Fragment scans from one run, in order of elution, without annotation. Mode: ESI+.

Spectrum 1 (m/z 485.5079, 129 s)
strong (>30%): 394.893 395.227
medium (5-30%): 403.891 323.843 438.903 305.829 276.167 404.217 357.938 329.933 344.197 336.187 348.183

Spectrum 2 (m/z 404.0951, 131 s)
strong (>30%): 402.210 226.118 393.694 185.165 384.688 314.192 390.208 327.130 355.161 345.142
medium (5-30%): 216.099 338.180 213.160 297.166 338.139 175.119 373.182 230.113 385.191 295.150 227.123 240.099 356.163 329.173 372.682 324.175 363.682 365.192

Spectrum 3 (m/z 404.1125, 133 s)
strong (>30%): 175.120 402.210 333.177 226.119 393.698 394.893 185.165 327.129 355.163 395.227 345.140 327.949 347.853 198.123 384.689

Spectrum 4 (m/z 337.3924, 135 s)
strong (>30%): 261.155
medium (5-30%): 173.129 183.114 228.171 262.157 315.855 328.199 201.123 185.165 327.952 244.129 254.185 333.178 214.120 334.177

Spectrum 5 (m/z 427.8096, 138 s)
strong (>30%): 226.118 318.173 356.855 403.895 337.217 402.207 418.239 185.166 368.205 309.179 357.190 369.874 404.231 420.206 213.158 373.698 198.124 246.156 390.203

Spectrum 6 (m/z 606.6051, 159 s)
strong (>30%): 557.309 557.811 597.770
medium (5-30%): 474.241 504.738 562.250 558.311 598.272 524.194 412.739 360.198 521.791 400.266 522.288 412.491 548.799 587.327 474.939 561.763 598.773 548.306 344.948 405.977 475.238 527.294 357.221 558.816 571.264 371.697 492.256 549.297 562.753 570.764 315.175 426.239 535.293

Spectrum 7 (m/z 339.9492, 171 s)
strong (>30%): 303.144 320.170
medium (5-30%): 261.124 304.150 321.172 185.106 262.125 292.180 244.098 253.167 225.169 275.151
weak (<5%): 242.201 183.148

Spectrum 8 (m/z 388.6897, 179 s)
strong (>30%): 235.119 273.135 301.129
medium (5-30%): 207.124 219.149 166.062 274.136 236.122 228.113 162.103 319.138 302.130 311.112 296.125 208.130 279.096 247.147 197.128

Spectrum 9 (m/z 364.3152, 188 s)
strong (>30%): 253.166 270.193
medium (5-30%): 187.108 254.169 341.265 211.153 352.233 185.104 329.228 296.206
weak (<5%): 271.196 341.193 312.204 327.239 201.123 297.207 342.268 324.239 339.212 239.151 188.111 194.120 279.182 335.211 340.197 209.177 307.210 248.172

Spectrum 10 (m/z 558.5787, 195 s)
strong (>30%): 497.282 265.118 293.113
medium (5-30%): 480.255 498.283 400.228 383.203 421.171 481.259 364.149 529.787 492.247 319.161 228.134 340.198 294.116 354.201 335.202 528.262 341.177 406.225 377.211 392.214 520.240 333.222 493.251 249.146 358.176 445.243 380.205 534.957 266.121 499.285 384.208 298.854 350.193

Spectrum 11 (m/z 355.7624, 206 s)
strong (>30%): 329.193 312.166 226.119
medium (5-30%): 209.092 169.134 197.130 335.714 340.859 243.147 269.161 330.196 215.114 175.119 311.173 185.128 341.192 313.169 214.119 172.107 158.093 234.142 335.964 184.109

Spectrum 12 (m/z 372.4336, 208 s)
strong (>30%): 244.165 331.197
medium (5-30%): 245.169 187.108 226.157 300.192 332.201 201.124 355.893 159.113 173.129 340.857 301.187 157.099 185.093 340.181 282.180 313.186
weak (<5%): 188.111 227.085 356.226 315.656 185.165

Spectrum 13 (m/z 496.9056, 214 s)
strong (>30%): 253.166 182.082 270.193 369.260 283.129 341.266
medium (5-30%): 397.729 347.206 479.261 383.732 333.207 254.170 315.166 237.124 185.094 325.151 352.234 348.155 165.055 384.233 374.726 242.114 347.708 398.230 479.761 265.119 416.215 268.173 284.134 271.196 343.160 370.263 338.201 322.137 342.270 214.120

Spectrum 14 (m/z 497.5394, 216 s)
strong (>30%): 253.166 442.284 441.949 270.192 283.129 369.260 182.082 341.266
medium (5-30%): 397.729 347.206 325.151 479.761 254.170 315.166 479.262 383.732 348.155 237.123 265.118 352.234 374.726 185.092 398.230 333.208 242.113 268.171 347.706 284.133 370.263 259.141 342.268 165.055

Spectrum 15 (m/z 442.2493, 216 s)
strong (>30%): 185.165 211.145 213.160 216.134 419.781 310.213 370.245 243.146
medium (5-30%): 330.177 226.118 371.241 246.145 438.306 411.232 412.216 183.150 347.203 436.732 420.280 198.124 429.246 225.135 217.137 254.111 312.168 271.140 320.710 280.166 315.202 313.150 370.744 397.733 312.227 208.108

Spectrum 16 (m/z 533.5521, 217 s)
strong (>30%): 476.739 477.240 257.124 356.146 455.212 227.102
medium (5-30%): 467.734 358.161 477.741 239.114 259.093 427.217 426.214 385.183 357.147 368.155 199.108 468.232 498.266 249.098 469.228 367.171 266.126 340.148 384.725 240.119 417.213 211.144 379.209 417.714 228.105 385.220 426.716 340.187 480.262 450.287

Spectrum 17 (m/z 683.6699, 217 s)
strong (>30%): 358.172
medium (5-30%): 226.119 359.174 457.238 227.176 261.118 341.145
weak (<5%): 199.181 326.244 360.176 454.266 458.243 355.197

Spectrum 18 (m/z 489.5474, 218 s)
strong (>30%): 253.166 369.260 283.129 270.192 182.082
medium (5-30%): 341.265 389.731 452.506 375.734 299.171 452.256 441.949 348.154 339.207 226.119 352.233 325.211 309.156 254.168 471.264 370.262 203.103 347.199 390.231 165.055 265.118 442.285 271.196 284.172 214.118 243.146 237.122 376.236 220.165

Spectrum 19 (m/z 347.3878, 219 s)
strong (>30%): 303.145 320.171
medium (5-30%): 304.148 261.123 321.174 185.103 244.097 262.127 286.118 339.208
weak (<5%): 270.190 225.171 325.213 233.129 253.164

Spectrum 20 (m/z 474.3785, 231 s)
strong (>30%): 283.060
medium (5-30%): 354.175 223.108 371.204 409.214 296.171 284.062 242.151 408.718 263.140 208.097 467.262 439.268 425.212 328.235 240.099 357.710 464.225 425.234 239.112 233.164 353.190 399.215 409.879 336.165 257.127 360.208 465.232 390.206 356.859

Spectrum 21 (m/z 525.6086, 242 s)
strong (>30%): 389.193 303.163 317.161 361.197 352.697
medium (5-30%): 426.224 463.252 292.140 366.694 245.129 317.661 217.135 390.192 353.198 199.145 344.200 171.148 235.117 426.726 264.144 486.241 427.228 304.165 377.694 508.265 364.174 367.199 464.255 318.162 223.083 177.102 294.186 362.200 460.251 293.147 391.206

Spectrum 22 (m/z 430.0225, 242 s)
strong (>30%): 253.166 352.235 270.192
medium (5-30%): 254.169 221.097 426.282 341.266 284.180 262.171 318.148 369.263 340.198 327.240 279.179 378.248 229.155 185.106 228.169 319.700 235.106 339.216 385.221 341.191 426.320 303.159 201.125 317.162 255.173

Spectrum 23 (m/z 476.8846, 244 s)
strong (>30%): 294.156 185.129 243.146 226.120 311.175 169.134 197.128 467.740 209.092 269.160 429.745 441.222 227.121 217.137 459.226
medium (5-30%): 346.672 211.143 413.230 430.249 410.719 214.119 422.240 157.135 439.266

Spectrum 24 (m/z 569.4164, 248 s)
strong (>30%): 476.739 477.239 356.145 455.212 257.124 227.102
medium (5-30%): 467.735 199.108 477.742 385.182 367.171 358.159 498.266 368.157 239.115 259.093 350.145 357.149 468.231 417.210 249.099 185.128 427.217 417.713 456.215 499.268 478.244 379.208
weak (<5%): 157.134 403.215 248.117 468.735 328.149 228.105 267.108 299.173

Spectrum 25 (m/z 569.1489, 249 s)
strong (>30%): 476.739 477.241 356.145
medium (5-30%): 257.124 455.212 227.103 467.734 385.182 199.108 468.233 477.742 367.172 368.156 498.265 426.214 239.114 258.127 358.161 417.211 496.282 427.216 478.241 350.144 259.093 426.716 249.098 185.128 357.147 471.245 546.628 417.710 468.735 546.965 458.729 533.783 456.213

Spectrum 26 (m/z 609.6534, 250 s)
strong (>30%): 443.735 444.236 517.270 517.770
medium (5-30%): 444.737 512.245 185.128 441.209 446.258 271.140 484.250 276.157 287.175 283.139 242.112 375.226 332.198 313.154 295.142 469.234 258.143 415.193 518.270 446.232 406.168 330.176 442.210 513.244 358.172 290.145 435.224 434.733 583.321 593.299
weak (<5%): 287.135 445.237

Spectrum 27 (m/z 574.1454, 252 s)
strong (>30%): 358.171 308.171 379.208 341.145 261.119
medium (5-30%): 212.103 380.210 359.174 324.118 244.093 351.213 476.261 266.125 488.265 298.177 294.119 280.167 230.114 309.174 342.149 209.104 296.123 393.247 227.065 262.122 411.263 477.266 184.108 245.097 361.199 487.934 447.274 391.741 323.137 561.349 454.231

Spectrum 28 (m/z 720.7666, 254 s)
strong (>30%): 249.161 277.154
medium (5-30%): 582.287 492.770 638.830 407.264 682.013 573.769 260.197 348.193 374.867 250.164 493.273 657.316 278.159 555.797 454.914 573.816 664.363 553.620 712.354 460.879 687.341 454.250 556.302 375.201 517.287 500.211 563.270 610.307 588.291 680.338 687.014 518.296 574.273 576.635

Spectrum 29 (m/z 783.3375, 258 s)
strong (>30%): 358.172
medium (5-30%): 326.243 359.175 227.175 226.119 457.239 341.146 425.311 242.149 261.120
weak (<5%): 327.246 397.315 360.176 458.244 228.178 774.394

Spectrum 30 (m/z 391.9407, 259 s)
strong (>30%): 227.176 199.180 326.243
medium (5-30%): 226.119 228.179 341.144 358.171 213.160 243.109 261.120 227.066 244.095 211.144 185.165 200.185 199.145 198.127 199.071 324.229
weak (<5%): 324.115 262.123 359.176 327.245 325.120 374.865

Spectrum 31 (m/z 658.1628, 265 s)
strong (>30%): 519.795 520.294
medium (5-30%): 624.403 249.160 520.797 456.318 583.274 415.181 314.134 621.306 511.290 508.756 638.336 442.907 490.268 576.337 407.229 510.789 556.807 564.309 551.291 567.307 433.112 459.274 544.303 598.290 380.235 450.898 426.741 513.939 584.273 625.410 550.555 622.310 450.225 231.096

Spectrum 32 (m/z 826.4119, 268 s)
strong (>30%): 826.413 704.860
medium (5-30%): 705.364 470.222 367.236 493.240 650.328 268.165 818.401 733.370 553.314 817.898 818.896 426.249 667.352 554.314 454.243 310.213 696.350 272.175 705.864 460.248 733.873 706.354 462.252 508.297 651.339 820.404

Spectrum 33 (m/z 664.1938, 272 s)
strong (>30%): 607.295 607.796 356.145 608.297 518.235
medium (5-30%): 227.102 455.212 467.735 524.274 568.295 598.790 458.729 280.129 211.144 417.210 469.229 655.330 541.270 655.826 519.284 598.292 199.108 478.271 473.751 259.094 654.831 453.739 266.124 249.123 357.147 459.232 519.238 340.185 515.271 646.290 358.161

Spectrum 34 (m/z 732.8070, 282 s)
strong (>30%): 569.777 570.278 626.319 626.820 213.160
medium (5-30%): 570.781 185.165 627.321 326.243 408.213 514.262 496.272 456.287 585.299 700.327 571.279 325.188 521.254 427.229 561.266 214.163 561.767 554.252 456.786 326.183 627.822 687.880 646.822
weak (<5%): 515.266 409.216 510.278 423.291 439.226 269.159 338.205 197.129

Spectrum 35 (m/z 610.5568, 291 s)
strong (>30%): 392.181 227.103
medium (5-30%): 393.183 277.118 199.108 295.129 463.216 374.172 228.106 445.206 394.187
weak (<5%): 298.139 311.171 296.131 219.112 191.119 278.121 197.128 245.112 295.059 464.220 200.111 263.143 392.015

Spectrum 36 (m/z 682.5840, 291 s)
strong (>30%): 299.171 228.135
medium (5-30%): 356.145 476.740 455.212 300.174 257.125 384.261 477.241 568.294 385.182 368.155 498.267 254.150 367.234 412.255 211.107 533.281 392.182 266.124 427.218 357.146 350.147 227.105 456.217 631.823 229.138
weak (<5%): 281.162 259.092 249.098 367.171 200.139 327.173 341.157 533.782 295.141

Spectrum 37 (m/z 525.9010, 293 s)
strong (>30%): 243.146 169.134 311.174 226.118 185.129 294.154 197.129 253.118 513.280 426.893 439.265 441.223 209.092
medium (5-30%): 269.161 362.207 380.886 420.207 295.159

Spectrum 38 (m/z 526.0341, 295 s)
strong (>30%): 227.103 417.223 374.170 417.725 347.191 199.108
medium (5-30%): 191.119 243.146 372.700 219.113 201.087 294.156 277.118 249.124 487.254 311.173 242.186 226.119 375.174 459.260 518.298 233.166 439.266 373.201 185.129 408.218 240.134 197.129 460.272 169.134 228.106 209.092 418.227 381.706

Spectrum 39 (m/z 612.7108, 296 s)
strong (>30%): 249.159 277.154 417.223
medium (5-30%): 417.725 223.108 278.156 250.164 418.225 578.324 356.228 555.319 487.292 464.218 567.322 408.722 372.708 370.207 371.202 405.212 257.125 439.264 296.173 245.119 296.135 186.127 521.307 499.261 227.104 354.182 518.298 239.113 595.320 349.226 381.703 482.238 586.333

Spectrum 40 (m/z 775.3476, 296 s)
strong (>30%): 312.228 562.770 213.160 563.270 619.312
medium (5-30%): 619.812 563.773 425.311 313.231 214.163 571.281 554.258 325.185 686.311 185.165 397.318 620.311 326.182 668.845 669.344 267.206 310.212 687.310 572.286
weak (<5%): 564.273 514.258 409.279 426.318 554.753 555.255 186.167 326.243 427.230 621.317 269.161 314.232

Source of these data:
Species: Sorangium cellulosum
Acquired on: maXis 4G
Medium: M medium
Method: SPL-MS2
Extract: culture extract
Strain: So ceGT47
Title: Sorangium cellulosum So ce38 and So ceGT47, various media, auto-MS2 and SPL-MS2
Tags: myxobacteria, Sorangium cellulosum, SPL-MS2
MassIVE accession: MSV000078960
